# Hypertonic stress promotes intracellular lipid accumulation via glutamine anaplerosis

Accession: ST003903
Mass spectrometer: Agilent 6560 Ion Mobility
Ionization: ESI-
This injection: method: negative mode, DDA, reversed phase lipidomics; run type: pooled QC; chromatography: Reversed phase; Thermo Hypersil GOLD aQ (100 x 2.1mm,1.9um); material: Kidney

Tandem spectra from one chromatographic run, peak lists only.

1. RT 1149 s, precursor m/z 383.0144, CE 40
#m/z	Height
123.043	0.97
123.074	0.06
123.104	0.06
148.900	1.00
166.994	0.17
188.873	0.12
190.992	0.54
211.990	0.76
243.008	0.32
244.980	0.54
266.988	0.49
267.303	0.09
278.971	0.18
299.751	0.06

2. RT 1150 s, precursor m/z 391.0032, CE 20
#m/z	Height
113.062	0.45
123.079	0.31
193.029	0.50
230.988	0.49
238.885	0.44
266.986	1.00
279.029	0.28
290.984	0.27
301.012	0.35
306.988	0.27
330.978	0.27
350.988	0.37
370.974	0.52
374.006	0.46

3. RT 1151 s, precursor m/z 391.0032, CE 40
#m/z	Height
125.062	0.46
143.007	0.57
172.817	0.12
186.997	0.30
187.190	0.11
190.991	0.46
205.000	0.10
216.978	0.92
227.031	0.14
266.981	1.00
267.003	0.45
267.026	0.12
302.983	0.59
350.986	0.68

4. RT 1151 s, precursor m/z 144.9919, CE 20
#m/z	Height
104.893	0.17
106.014	0.17
108.951	1.00
110.920	0.14
130.022	0.11
130.952	0.11
132.123	0.08
134.175	0.17
135.141	0.15
143.064	0.11

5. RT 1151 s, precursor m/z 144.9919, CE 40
#m/z	Height
100.085	0.45
117.078	1.00
121.873	0.63
139.180	0.90

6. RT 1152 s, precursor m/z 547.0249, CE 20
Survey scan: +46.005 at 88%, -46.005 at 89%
#m/z	Height
100.933	0.82
206.991	0.54
222.037	0.63
244.980	0.68
258.998	0.66
284.996	1.00
286.988	0.51
352.980	0.57
363.000	0.55
363.967	0.81
398.987	0.68
427.002	0.64
455.992	0.90
487.054	0.60

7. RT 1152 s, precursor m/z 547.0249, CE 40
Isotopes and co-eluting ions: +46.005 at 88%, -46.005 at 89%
#m/z	Height
143.067	0.28
190.991	0.38
211.169	0.39
250.988	0.42
290.983	0.31
302.983	0.42
310.992	0.28
314.982	1.00
318.974	0.28
338.988	0.49
342.988	0.59
362.987	0.31
364.021	0.46
444.999	0.49

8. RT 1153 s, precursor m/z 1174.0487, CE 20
#m/z	Height
269.249	0.13
294.247	0.07
299.149	0.10
483.221	0.07
492.002	0.06
502.493	0.07
532.506	0.16
545.001	0.06
550.520	1.00
607.009	0.06
647.004	0.09
1030.582	0.07
1072.104	0.08
1154.028	0.06

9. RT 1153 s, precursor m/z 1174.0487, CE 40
#m/z	Height
112.988	0.07
263.013	0.07
268.266	0.10
269.247	0.21
279.226	0.07
310.277	0.08
404.039	0.10
419.252	0.07
503.503	0.10
510.036	0.07
520.489	0.11
550.517	1.00
889.992	0.10
1128.233	0.07

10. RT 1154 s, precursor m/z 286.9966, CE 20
#m/z	Height
107.865	0.07
145.919	0.05
156.986	0.56
182.986	0.72
192.989	0.62
209.232	0.11
212.043	0.10
216.991	1.00
217.253	0.05
228.028	0.18
266.985	0.35
272.031	0.08
283.001	0.06
283.245	0.07

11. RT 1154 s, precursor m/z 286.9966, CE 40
#m/z	Height
121.005	0.60
122.100	0.07
126.926	0.07
128.848	0.06
130.992	1.00
150.968	0.06
152.866	0.09
178.912	0.07
187.885	0.05
219.005	0.16
226.989	0.06
239.767	0.06
276.834	0.09
285.026	0.48

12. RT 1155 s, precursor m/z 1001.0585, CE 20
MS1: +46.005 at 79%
#m/z	Height
409.007	0.56
428.984	0.53
475.013	0.65
583.978	0.65
640.997	0.78
648.978	0.54
726.114	0.54
768.998	0.59
795.040	0.69
796.993	0.53
857.028	1.00
877.038	0.75
897.104	0.59
955.972	0.60

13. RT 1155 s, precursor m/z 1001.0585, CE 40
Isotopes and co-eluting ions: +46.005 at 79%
#m/z	Height
177.017	0.76
199.038	0.79
271.019	0.82
286.009	0.72
297.000	1.00
299.190	0.92
342.981	0.82
432.023	0.59
467.000	0.69
511.076	0.55
568.596	0.58
626.043	0.56
842.147	0.60
858.014	0.62

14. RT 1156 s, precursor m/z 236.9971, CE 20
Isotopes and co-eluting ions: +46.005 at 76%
#m/z	Height
125.003	0.53
140.997	0.06
142.992	0.21
216.989	1.00

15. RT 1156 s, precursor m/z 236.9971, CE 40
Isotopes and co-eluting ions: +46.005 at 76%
#m/z	Height
102.998	0.67
105.941	0.05
111.885	0.08
143.097	0.05
196.927	0.10
213.173	0.04
216.107	0.04
231.232	1.00
231.277	0.09

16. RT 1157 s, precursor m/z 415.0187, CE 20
#m/z	Height
123.007	0.62
178.991	0.70
231.025	0.58
241.015	0.59
254.989	0.44
258.997	0.84
263.989	0.56
268.985	0.72
285.017	1.00
310.985	0.84
311.006	0.60
315.001	0.63
355.008	0.59
356.288	0.69

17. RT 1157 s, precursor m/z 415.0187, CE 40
#m/z	Height
112.984	1.00
148.054	0.80
155.008	0.56
178.989	0.40
196.002	0.42
202.994	0.97
216.985	0.86
218.982	0.55
232.984	0.57
236.992	0.33
240.987	0.67
250.995	0.66
302.987	0.54
408.066	0.52

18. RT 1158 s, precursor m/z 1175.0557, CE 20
#m/z	Height
224.996	0.22
269.245	0.23
282.017	0.22
473.005	0.26
550.521	0.33
551.523	1.00
561.635	0.22
650.995	0.31
692.051	0.31
744.012	0.39
819.023	0.41
825.222	0.39
1003.048	0.22
1157.061	0.22

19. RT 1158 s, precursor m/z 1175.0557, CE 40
#m/z	Height
162.997	0.51
270.251	0.43
370.997	0.46
481.009	0.34
518.484	0.44
535.040	0.31
550.518	0.33
551.525	1.00
559.058	0.30
663.993	0.34
674.650	0.36
702.991	0.48
887.017	0.34
922.970	0.49

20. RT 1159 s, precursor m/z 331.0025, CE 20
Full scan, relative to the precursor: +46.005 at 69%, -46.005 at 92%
#m/z	Height
108.991	0.43
154.884	0.07
168.988	0.56
180.989	0.74
182.988	1.00
193.163	0.69
200.150	0.09
259.231	0.06
259.248	0.06
263.143	0.67
271.978	0.38
290.293	0.06
290.873	0.10
290.976	0.31

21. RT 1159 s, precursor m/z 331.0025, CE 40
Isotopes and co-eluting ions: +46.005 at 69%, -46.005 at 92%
#m/z	Height
121.090	0.06
128.994	1.00
132.873	0.05
135.155	0.06
135.969	0.06
181.104	0.04
198.853	0.05
206.106	0.05
207.993	0.33
258.018	0.06
275.838	0.04
283.178	0.13
312.808	0.05
329.385	0.05

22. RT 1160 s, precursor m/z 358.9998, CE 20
#m/z	Height
101.023	0.67
109.067	0.57
142.992	0.38
153.054	0.43
180.992	0.54
182.991	0.69
191.006	0.53
199.021	0.49
233.003	0.51
254.984	1.00
267.191	0.66
274.989	0.45
279.002	0.30
294.984	0.45

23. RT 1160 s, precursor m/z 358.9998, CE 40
#m/z	Height
136.986	0.80
138.158	0.19
195.024	0.76
202.989	0.79
203.007	0.20
208.263	0.07
212.058	0.09
220.200	0.07
247.019	0.10
261.818	0.10
290.982	1.00
299.000	0.52
305.685	0.30
340.256	0.12

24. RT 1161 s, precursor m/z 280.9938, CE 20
#m/z	Height
146.986	0.15
165.053	0.35
166.946	0.58
166.991	0.26
194.985	0.31
195.014	0.06
205.013	0.15
220.987	0.42
240.990	1.00
241.104	0.11
259.175	0.04
260.985	0.22
273.110	0.17

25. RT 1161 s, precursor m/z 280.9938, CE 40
#m/z	Height
102.901	0.07
104.125	0.06
117.156	0.08
126.941	0.12
128.992	1.00
131.849	0.23
155.141	0.24
159.189	0.12
169.912	0.17
180.989	0.91
190.991	0.92
191.024	0.08
206.116	0.06
260.301	0.08

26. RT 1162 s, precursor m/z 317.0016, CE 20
#m/z	Height
115.141	0.24
138.996	0.80
139.182	0.15
173.013	0.10
193.008	0.58
204.880	0.09
244.278	0.11
249.052	1.00
250.000	0.29
256.741	0.23
264.333	0.12
265.301	0.10
269.020	0.33
297.000	0.70

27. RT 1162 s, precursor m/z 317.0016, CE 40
#m/z	Height
108.988	0.51
113.010	0.30
120.133	0.08
135.002	0.47
141.149	0.09
154.145	0.07
157.998	0.15
166.128	0.09
173.000	0.15
188.995	1.00
189.198	0.07
196.798	0.67
251.161	0.07
311.248	0.09

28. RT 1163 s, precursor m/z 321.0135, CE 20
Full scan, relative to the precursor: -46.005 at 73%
#m/z	Height
113.004	0.36
128.996	1.00
136.976	0.06
142.990	0.62
154.050	0.31
203.102	0.08
211.015	0.37
211.092	0.08
240.985	0.16
241.212	0.12
253.046	0.17
255.166	0.14
281.004	0.19
303.186	0.20

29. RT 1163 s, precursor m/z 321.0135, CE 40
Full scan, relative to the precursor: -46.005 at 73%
#m/z	Height
107.873	0.08
110.872	0.44
113.004	0.39
128.996	0.84
132.985	0.27
135.010	0.20
140.996	1.00
141.017	0.20
183.889	0.07
185.027	0.30
185.998	0.58
186.230	0.09
202.019	0.08
216.987	0.28

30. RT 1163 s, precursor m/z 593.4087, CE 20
#m/z	Height
139.077	1.00
140.013	0.46
256.001	0.53
327.011	0.97
368.976	0.82
402.404	0.58
422.009	0.62
444.984	0.49
469.011	0.48
489.013	0.77
547.399	0.47
550.093	0.69
576.280	0.81
593.414	0.70

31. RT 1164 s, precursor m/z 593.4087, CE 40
#m/z	Height
112.983	0.62
216.990	0.75
283.017	0.58
295.016	0.61
328.983	0.69
330.977	0.68
348.848	0.51
356.994	0.47
359.992	0.60
364.987	1.00
372.986	0.53
406.990	0.48
449.999	0.47
507.474	0.62

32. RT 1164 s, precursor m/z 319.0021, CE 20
#m/z	Height
123.009	0.99
134.066	0.36
154.997	0.67
203.009	0.73
204.974	0.94
218.982	0.40
222.976	0.28
228.984	0.53
238.977	1.00
254.983	0.48
258.997	0.40
268.992	0.32
271.809	0.35
278.985	0.21

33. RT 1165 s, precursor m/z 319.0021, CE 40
#m/z	Height
111.110	0.09
114.917	0.07
116.994	1.00
133.897	0.06
133.957	0.06
166.989	0.41
167.003	0.11
181.905	0.06
207.236	0.08
207.827	0.09
219.071	0.10
240.052	0.06
264.017	0.09
291.942	0.06

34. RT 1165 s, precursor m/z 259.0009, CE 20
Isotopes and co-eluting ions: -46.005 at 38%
#m/z	Height
139.149	0.10
142.138	0.05
147.004	1.00
147.029	0.06
149.187	0.06
153.115	0.21
157.099	0.08
158.177	0.05
192.986	0.40
193.159	0.08
201.130	0.07
203.807	0.12
211.178	0.05
237.142	0.07

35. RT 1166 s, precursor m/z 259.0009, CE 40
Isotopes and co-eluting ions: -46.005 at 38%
#m/z	Height
104.992	0.32
128.996	1.00
136.817	0.11
140.998	0.58
174.960	0.05
192.170	0.09
249.775	0.05
250.292	0.09
253.752	0.04
256.212	0.05

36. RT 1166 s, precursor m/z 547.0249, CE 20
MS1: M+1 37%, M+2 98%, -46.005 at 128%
#m/z	Height
151.005	0.42
173.167	0.49
207.044	0.50
264.989	0.37
278.980	0.63
288.998	0.41
312.989	1.00
342.978	0.63
358.981	0.37
364.952	0.37
382.995	0.50
386.993	0.43
406.964	0.53
429.040	0.38

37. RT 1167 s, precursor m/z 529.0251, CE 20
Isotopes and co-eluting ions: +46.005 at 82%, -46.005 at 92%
#m/z	Height
138.097	0.68
177.091	0.57
226.996	0.59
262.016	0.47
271.190	0.58
293.019	0.72
302.986	1.00
324.984	0.49
337.002	0.59
344.994	0.59
404.999	0.56
408.973	0.49
424.995	0.60
425.018	0.64

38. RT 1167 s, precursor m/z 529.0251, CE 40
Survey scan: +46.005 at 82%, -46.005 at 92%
#m/z	Height
190.991	0.82
233.003	0.74
252.989	0.62
253.998	1.00
254.988	0.50
292.014	0.79
294.129	0.57
302.981	0.69
306.981	0.53
324.988	0.61
339.286	0.62
342.984	0.82
364.996	0.74
388.986	0.47

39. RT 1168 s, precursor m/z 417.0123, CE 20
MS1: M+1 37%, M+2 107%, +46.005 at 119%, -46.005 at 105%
#m/z	Height
145.022	0.37
202.992	0.48
211.130	0.70
232.988	0.65
245.066	0.45
266.986	0.43
272.989	0.39
288.985	0.54
293.038	0.29
298.985	0.67
313.063	0.56
317.003	0.76
328.983	1.00
356.994	0.92

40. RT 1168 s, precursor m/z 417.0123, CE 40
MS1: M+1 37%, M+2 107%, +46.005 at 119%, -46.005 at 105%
#m/z	Height
128.992	1.00
164.993	0.51
176.996	0.91
178.992	0.92
202.991	0.39
218.983	0.70
224.984	0.20
225.006	0.46
252.994	0.13
258.258	0.13
340.346	0.09
381.417	0.09
399.984	0.16
401.183	0.96

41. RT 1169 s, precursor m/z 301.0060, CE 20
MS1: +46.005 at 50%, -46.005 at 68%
#m/z	Height
113.058	0.74
116.994	0.58
121.080	0.07
126.998	0.33
150.008	0.12
176.996	0.50
193.009	1.00
195.765	0.07
197.004	0.59
212.997	0.50
216.987	0.15
240.987	0.51
253.181	0.46
280.974	0.36

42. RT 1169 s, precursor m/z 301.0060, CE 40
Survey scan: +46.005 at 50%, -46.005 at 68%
#m/z	Height
126.993	1.00
130.007	0.21
132.932	0.07
147.993	0.81
148.017	0.07
178.015	0.06
193.216	0.06
195.952	0.05
202.780	0.06
234.994	0.14
241.747	0.10
246.232	0.05
248.842	0.05
279.251	0.04

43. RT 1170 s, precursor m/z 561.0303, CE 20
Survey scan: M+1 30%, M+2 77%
#m/z	Height
113.003	1.00
168.991	0.66
217.048	0.60
240.041	0.84
250.986	0.78
300.988	0.64
376.983	1.00
377.037	0.70
386.994	0.69
396.980	0.82
416.998	0.67
422.968	0.93
426.959	0.75
451.002	0.73

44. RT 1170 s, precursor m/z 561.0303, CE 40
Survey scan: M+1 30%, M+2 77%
#m/z	Height
118.991	0.53
140.035	0.51
194.015	0.45
211.002	0.47
228.991	0.44
231.010	0.61
239.995	0.45
261.010	0.47
271.987	0.45
299.030	0.50
336.990	0.64
356.997	1.00
411.055	0.44
421.010	0.66

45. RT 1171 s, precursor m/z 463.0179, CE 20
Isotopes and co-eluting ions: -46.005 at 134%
#m/z	Height
129.022	0.41
202.994	0.59
206.986	0.72
252.986	0.57
257.004	1.00
259.023	0.46
276.994	0.42
279.020	0.75
292.024	0.45
299.998	0.57
336.983	0.62
341.003	0.61
371.989	0.42
442.992	0.69

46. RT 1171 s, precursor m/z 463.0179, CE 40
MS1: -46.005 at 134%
#m/z	Height
118.996	0.53
132.989	0.68
154.992	0.44
170.980	0.81
178.992	1.00
202.994	0.64
214.991	0.70
221.994	0.36
244.980	0.49
255.012	0.52
259.003	0.39
288.994	0.41
290.984	0.45
334.996	0.65

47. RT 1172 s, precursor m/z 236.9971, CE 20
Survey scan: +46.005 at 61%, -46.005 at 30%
#m/z	Height
122.104	0.06
144.123	0.11
147.933	0.04
169.010	0.82
170.988	0.31
176.179	0.05
180.994	0.72
209.058	0.32
216.987	1.00
222.896	0.17

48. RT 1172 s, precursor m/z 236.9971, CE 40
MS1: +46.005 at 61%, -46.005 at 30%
#m/z	Height
110.931	0.05
122.954	0.05
123.956	0.13
139.114	0.24
140.997	1.00
174.962	0.10
176.922	0.04
182.900	0.24
184.781	0.05
188.209	0.06
204.199	0.06
207.787	0.04
216.051	0.07
228.097	0.06

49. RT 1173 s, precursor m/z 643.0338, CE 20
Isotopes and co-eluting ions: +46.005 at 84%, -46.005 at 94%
#m/z	Height
213.018	1.00
219.135	0.75
251.228	0.79
257.107	0.81
267.997	0.73
370.982	0.93
379.011	0.58
384.999	0.59
391.389	0.68
437.004	0.93
438.985	0.72
479.029	0.76
500.018	0.57
539.021	0.68

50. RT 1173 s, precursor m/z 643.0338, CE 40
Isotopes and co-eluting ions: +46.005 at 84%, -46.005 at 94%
#m/z	Height
170.987	0.69
180.991	0.76
181.023	0.68
299.012	0.62
358.983	0.89
392.981	1.00
406.977	0.65
439.989	0.66
450.981	0.91
463.012	0.75
475.320	0.99
503.036	0.93
532.231	0.85
575.007	0.76

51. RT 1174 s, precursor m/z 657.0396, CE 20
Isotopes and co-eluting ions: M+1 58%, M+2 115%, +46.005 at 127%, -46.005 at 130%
#m/z	Height
151.073	0.47
201.109	0.52
241.013	0.45
285.015	0.52
386.268	0.55
397.007	0.44
399.046	0.48
401.986	0.63
409.022	0.55
441.991	0.44
458.991	0.45
472.993	0.44
495.291	0.52
657.030	1.00

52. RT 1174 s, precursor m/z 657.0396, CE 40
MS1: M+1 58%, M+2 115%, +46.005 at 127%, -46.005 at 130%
#m/z	Height
139.009	0.60
179.998	0.68
198.997	0.53
208.009	0.71
215.903	0.68
317.015	0.58
363.000	0.58
367.008	0.70
367.024	0.52
389.020	1.00
404.973	0.49
411.999	0.60
413.042	0.96
428.980	0.55

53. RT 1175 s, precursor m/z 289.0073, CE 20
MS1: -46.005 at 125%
#m/z	Height
116.996	1.00
127.840	0.05
131.123	0.16
155.010	0.29
177.125	0.29
187.085	0.23
194.864	0.05
200.992	0.38
224.246	0.12
235.117	0.05
249.009	0.35
255.222	0.20
268.986	0.62
276.152	0.04

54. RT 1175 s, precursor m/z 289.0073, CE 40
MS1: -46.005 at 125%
#m/z	Height
114.995	0.39
122.969	0.15
139.976	0.46
160.045	0.12
162.908	0.20
178.986	0.12
186.012	0.19
188.995	1.00
197.137	0.13
233.781	0.11
242.185	0.35
242.201	0.09
254.117	0.10
280.170	0.15

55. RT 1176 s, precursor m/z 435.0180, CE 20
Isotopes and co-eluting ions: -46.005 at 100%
#m/z	Height
108.990	0.82
135.003	0.65
208.983	0.37
215.010	0.43
226.996	0.69
253.008	1.00
271.000	0.39
301.978	0.67
304.976	0.81
306.994	0.72
307.015	0.39
309.881	0.69
322.987	0.95
394.994	0.57

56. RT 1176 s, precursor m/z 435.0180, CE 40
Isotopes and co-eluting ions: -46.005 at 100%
#m/z	Height
113.003	0.46
178.982	0.44
193.006	0.69
202.989	0.50
227.044	0.42
239.138	0.45
240.992	0.42
266.981	0.45
267.001	0.41
276.985	0.47
290.986	1.00
346.986	0.40
355.036	0.59
390.385	0.55

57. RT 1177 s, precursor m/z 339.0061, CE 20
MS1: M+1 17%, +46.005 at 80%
#m/z	Height
149.058	0.43
166.004	0.24
182.984	0.36
186.985	0.12
194.987	0.81
214.990	1.00
249.013	0.59
253.010	0.28
258.979	0.55
270.013	0.33
278.986	0.60
279.004	0.26
298.995	0.53
319.013	0.59

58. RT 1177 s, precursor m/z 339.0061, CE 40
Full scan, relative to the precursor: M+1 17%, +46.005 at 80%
#m/z	Height
104.993	0.82
107.083	0.09
114.996	0.60
118.981	0.10
122.111	0.15
125.058	0.50
129.101	0.07
183.013	1.00
184.914	0.19
217.910	0.09
226.968	0.09
250.994	0.76
258.952	0.33
317.338	0.15

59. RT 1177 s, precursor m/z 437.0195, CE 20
#m/z	Height
165.015	0.51
172.160	0.37
236.999	0.70
243.003	0.28
252.986	0.36
268.999	0.74
272.995	0.50
274.053	0.48
282.999	0.32
293.006	1.00
294.984	0.67
356.977	0.34
401.001	0.81
412.239	0.61

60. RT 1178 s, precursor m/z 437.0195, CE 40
#m/z	Height
104.998	0.40
141.013	0.46
175.029	0.35
187.017	1.00
194.985	0.91
202.992	0.38
216.991	0.46
222.004	0.59
223.000	0.43
240.991	0.56
266.983	0.42
268.989	0.78
290.980	0.34
326.985	0.36

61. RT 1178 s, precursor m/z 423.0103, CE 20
#m/z	Height
157.048	0.46
172.876	1.00
234.979	0.73
240.990	0.20
269.982	0.38
278.990	0.87
285.015	0.79
291.007	0.20
298.992	0.77
299.985	0.33
303.001	0.47
354.977	0.65
358.997	0.39
402.980	0.28

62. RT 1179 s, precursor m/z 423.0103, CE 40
#m/z	Height
176.999	0.18
209.001	0.06
218.990	0.18
228.990	0.19
229.007	0.08
239.016	0.24
246.999	0.11
252.989	0.10
278.986	1.00
282.979	0.11
356.961	0.05
377.327	0.09

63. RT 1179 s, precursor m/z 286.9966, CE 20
#m/z	Height
109.008	0.18
109.064	0.24
157.004	0.24
170.090	0.04
199.006	0.35
216.988	0.17
217.033	0.05
226.992	1.00
256.012	0.30
266.978	0.41

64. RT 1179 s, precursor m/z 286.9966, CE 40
#m/z	Height
116.038	0.16
150.999	1.00
163.046	0.05
191.998	0.29
207.003	0.74
213.763	0.04
217.977	0.05
218.927	0.05
275.113	0.04

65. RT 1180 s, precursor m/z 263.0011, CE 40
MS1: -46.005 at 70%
#m/z	Height
116.992	0.79
127.028	0.08
128.987	0.46
141.001	0.07
142.856	0.05
168.827	0.05
182.985	0.10
190.838	0.11
202.993	0.09
205.812	0.06
217.266	1.00
222.097	0.05
225.791	0.09
235.096	0.10

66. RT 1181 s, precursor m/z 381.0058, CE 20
#m/z	Height
111.005	0.50
179.008	1.00
190.992	0.83
194.204	0.19
238.982	0.45
250.998	0.40
254.320	0.36
276.987	0.28
277.036	0.24
297.991	0.34
312.993	0.74
337.308	0.39
340.982	0.48
361.011	0.34

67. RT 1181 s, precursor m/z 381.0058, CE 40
#m/z	Height
130.952	0.07
168.809	0.09
172.997	0.55
182.163	0.08
185.004	0.36
214.994	0.24
225.005	0.61
256.990	1.00
261.166	0.09
271.000	0.36
301.729	0.08
301.789	0.08
311.260	0.07
355.121	0.12

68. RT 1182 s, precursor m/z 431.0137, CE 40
#m/z	Height
143.072	0.29
178.989	0.48
187.191	0.29
202.990	0.87
207.116	0.19
218.992	0.29
228.986	0.70
246.996	0.55
256.981	1.00
263.013	0.59
266.988	0.28
267.769	0.35
278.986	0.28
310.243	0.36

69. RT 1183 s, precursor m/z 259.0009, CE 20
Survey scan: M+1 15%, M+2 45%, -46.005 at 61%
#m/z	Height
112.924	0.34
113.020	0.09
113.842	0.07
152.823	0.06
171.004	0.60
179.182	0.08
192.093	0.07
192.989	1.00
194.902	0.07
204.930	0.07
219.027	0.27
220.783	0.31
228.054	0.07
241.731	0.06

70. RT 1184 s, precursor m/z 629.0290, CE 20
#m/z	Height
146.005	0.81
173.041	0.67
266.986	0.94
272.987	0.81
347.003	0.87
349.011	0.74
386.003	0.70
423.019	0.76
424.986	0.68
438.976	0.93
460.995	0.89
509.011	1.00
534.244	0.90
589.012	0.80

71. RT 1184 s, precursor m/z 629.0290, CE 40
#m/z	Height
166.990	0.70
197.992	1.00
216.985	0.76
260.998	0.98
298.994	0.76
346.993	0.77
355.128	0.94
357.022	0.70
358.998	0.71
404.971	0.94
424.984	0.65
428.997	0.90
458.961	0.67
464.999	0.86

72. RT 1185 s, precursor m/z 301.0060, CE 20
#m/z	Height
108.991	0.91
141.055	0.53
176.994	1.00
187.099	0.52
192.992	0.84
197.151	0.67
210.991	0.27
214.992	0.88
216.991	0.16
217.978	0.60
227.127	0.23
240.989	0.59
260.992	0.31
281.043	0.22

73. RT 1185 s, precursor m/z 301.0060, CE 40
#m/z	Height
124.117	0.10
128.996	1.00
129.025	0.06
149.001	0.58
157.017	0.62
177.126	0.08
204.930	0.07
211.108	0.06
211.203	0.10
225.233	0.07
275.776	0.11
287.828	0.14
291.752	0.33
298.929	0.20

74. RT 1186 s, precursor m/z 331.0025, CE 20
#m/z	Height
141.919	0.10
156.991	0.75
158.020	0.10
178.990	0.28
222.994	0.33
224.873	0.63
226.154	1.00
234.765	0.10
246.000	0.91
250.997	0.49
290.981	0.50
302.339	0.11
310.981	0.81
321.258	0.07

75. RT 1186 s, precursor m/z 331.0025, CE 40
#m/z	Height
114.996	0.21
120.868	0.04
120.978	0.53
140.996	1.00
148.123	0.04
152.991	0.12
180.989	0.41
198.998	0.39
240.986	0.31
250.998	0.27
288.087	0.07

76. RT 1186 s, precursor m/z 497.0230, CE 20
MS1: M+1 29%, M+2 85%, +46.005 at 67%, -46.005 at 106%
#m/z	Height
216.016	0.64
218.987	0.90
252.988	0.92
283.014	1.00
302.025	0.47
312.985	0.50
315.003	0.63
322.999	0.52
337.240	0.68
349.012	0.60
396.983	0.44
433.333	0.39
437.360	0.52
481.988	0.37

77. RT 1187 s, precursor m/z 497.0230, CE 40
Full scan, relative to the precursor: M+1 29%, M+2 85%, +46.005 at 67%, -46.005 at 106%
#m/z	Height
132.990	1.00
138.046	0.38
171.996	0.60
202.054	0.59
218.986	0.34
236.997	0.33
254.990	0.40
274.968	0.60
280.974	0.46
292.984	0.34
301.996	0.47
312.981	0.38
339.289	0.58
366.977	0.43

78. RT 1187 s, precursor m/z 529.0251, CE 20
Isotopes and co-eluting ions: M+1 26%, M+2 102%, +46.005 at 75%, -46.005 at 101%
#m/z	Height
112.985	1.00
153.092	0.24
228.987	0.24
283.017	0.23
297.001	0.27
299.005	0.24
324.985	0.55
325.022	0.32
337.010	0.24
339.976	0.50
355.000	0.48
406.018	0.36
409.002	0.33
448.990	0.24

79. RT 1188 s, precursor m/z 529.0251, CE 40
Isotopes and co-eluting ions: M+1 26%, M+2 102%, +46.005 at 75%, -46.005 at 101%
#m/z	Height
118.993	0.96
130.990	0.69
158.987	0.72
201.995	0.68
214.011	0.66
216.999	0.61
226.991	0.58
235.002	0.57
268.973	0.63
313.165	0.75
343.004	1.00
361.987	0.81
366.309	0.64
497.989	0.97

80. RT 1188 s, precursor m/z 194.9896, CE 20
#m/z	Height
103.119	0.13
106.143	0.22
111.918	0.18
128.103	0.17
131.990	1.00
146.823	0.73
146.889	0.35
151.952	0.12
154.100	0.23
162.824	0.13
167.808	0.25
169.822	0.18
189.121	0.14
191.058	0.21

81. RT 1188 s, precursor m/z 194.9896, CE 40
#m/z	Height
103.866	0.75
105.883	0.41
114.087	0.69
130.825	0.41
133.917	0.41
133.997	0.96
136.960	0.89
148.170	0.48
153.899	0.41
157.801	0.62
157.976	0.62
162.878	1.00
173.856	0.41
177.867	0.48

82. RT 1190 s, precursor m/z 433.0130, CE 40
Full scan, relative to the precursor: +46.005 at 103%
#m/z	Height
110.001	0.49
133.920	1.00
172.003	0.53
179.892	0.85
189.017	0.50
202.995	0.86
210.998	0.97
216.995	0.60
240.981	0.90
252.987	0.67
265.007	0.37
294.967	0.34
306.992	0.35
347.298	0.68

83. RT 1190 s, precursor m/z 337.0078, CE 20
#m/z	Height
101.131	0.09
124.998	0.29
158.987	1.00
166.993	0.91
182.984	0.41
195.135	0.11
206.800	0.11
206.990	0.40
229.221	0.15
240.992	0.33
242.093	0.08
256.986	0.44
276.987	0.94
333.023	0.10

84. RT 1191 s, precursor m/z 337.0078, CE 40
#m/z	Height
111.908	0.10
116.995	1.00
152.993	0.71
196.984	0.49
226.738	0.23
228.984	0.28
230.766	0.16
246.194	0.15
251.832	0.14
269.930	0.11
305.005	0.10
314.989	0.11
325.396	0.10
329.391	0.11

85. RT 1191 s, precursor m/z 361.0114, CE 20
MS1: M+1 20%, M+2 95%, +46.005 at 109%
#m/z	Height
112.985	0.60
137.001	0.42
143.019	0.76
153.015	1.00
164.885	0.29
197.024	0.58
224.998	0.35
243.810	0.43
257.017	0.49
272.975	0.31
281.003	0.41
282.995	0.44
290.364	0.28
361.008	0.42

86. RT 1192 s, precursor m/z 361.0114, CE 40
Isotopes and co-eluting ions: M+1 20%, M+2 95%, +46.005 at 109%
#m/z	Height
108.990	1.00
111.007	0.94
128.991	0.69
143.847	0.08
169.007	0.47
184.947	0.14
185.000	0.54
196.987	0.59
210.997	0.62
214.970	0.60
252.991	0.31
255.878	0.11
290.981	0.27
341.129	0.19

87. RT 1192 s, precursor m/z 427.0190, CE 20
#m/z	Height
128.996	1.00
204.986	0.41
207.002	0.92
233.003	0.49
254.985	0.51
255.195	0.70
283.002	0.39
303.015	0.41
322.990	0.58
325.228	0.46
328.000	0.50
346.998	0.46
379.323	0.86
406.979	0.39

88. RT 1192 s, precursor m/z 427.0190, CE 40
#m/z	Height
108.989	0.73
130.994	1.00
161.002	0.92
175.040	0.92
178.987	0.61
202.990	0.74
213.988	0.94
214.996	1.00
222.990	0.58
226.980	0.58
235.001	0.94
264.035	0.55
266.986	0.74
284.968	0.61

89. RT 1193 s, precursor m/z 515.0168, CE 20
#m/z	Height
216.987	0.72
232.993	1.00
292.976	0.54
294.975	0.54
301.994	0.51
319.982	0.75
331.001	0.57
344.976	1.00
350.981	0.97
371.035	0.88
390.976	0.86
408.991	0.50
428.943	0.80
455.058	0.98

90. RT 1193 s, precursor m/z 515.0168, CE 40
#m/z	Height
125.005	0.61
198.983	0.80
230.983	0.59
235.012	0.45
250.991	0.82
279.990	0.95
284.998	0.52
290.985	0.89
291.004	0.52
302.988	0.55
312.990	1.00
319.984	0.53
327.974	0.57
330.979	0.72

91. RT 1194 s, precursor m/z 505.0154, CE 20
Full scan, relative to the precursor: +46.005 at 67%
#m/z	Height
123.079	0.71
143.036	0.39
216.982	0.42
241.088	0.34
292.983	0.45
296.998	0.34
305.010	0.34
348.002	0.40
353.015	0.34
360.990	1.00
376.984	0.49
380.994	0.33
383.980	0.32
444.989	0.45
